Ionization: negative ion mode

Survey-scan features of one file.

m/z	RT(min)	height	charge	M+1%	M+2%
142.997	1.10	8.1e1	-	-	-
503.156	1.16	3.1e2	-	-	-
344.030	1.21	1.0e2	-	-	-
341.108	1.28	6.8e1	-	-	-
781.220	1.31	7.1e1	1	39	-
422.020	1.32	9.3e2	1	20	24
390.046	1.34	1.9e2	-	-	-
337.075	1.34	1.8e2	-	-	-
755.009	1.39	1.3e2	1	32	-
581.146	1.41	7.1e1	-	-	-
703.058	1.44	1.2e2	1	33	-
338.069	1.44	5.8e1	-	-	-
360.012	1.45	4.2e2	-	-	-
457.955	1.45	5.8e1	-	-	-
344.030	1.45	1.8e2	-	-	-
307.079	1.45	1.5e2	-	-	-
143.045	1.45	9.1e1	-	-	-
179.045	1.45	6.4e1	-	-	-
651.104	1.46	8.1e1	-	-	-
210.086	1.46	7.8e1	-	-	-
665.097	1.46	6.1e1	-	-	-
272.086	1.47	2.6e2	-	-	-
666.067	1.47	2.2e2	1	62	-
254.077	1.47	1.5e2	-	-	-
128.033	1.47	9.3e1	-	-	-
361.010	1.47	7.9e1	-	-	-
306.071	1.48	8.4e2	-	-	-
288.066	1.48	8.3e1	-	-	-
308.075	1.48	6.8e1	-	-	-
338.065	1.48	6.1e1	-	-	-
390.031	1.54	6.4e1	1	20	-
540.049	1.55	3.3e2	1	16	-
436.034	1.64	1.1e3	1	18	17
526.945	1.69	9.7e1	1	26	-
359.026	1.70	6.2e2	-	-	-
360.021	1.70	5.4e2	-	-	-
755.014	1.70	2.2e2	-	-	-
757.014	1.70	6.6e1	-	-	-
756.005	1.70	6.1e1	-	-	-
358.011	1.71	2.4e3	-	-	-
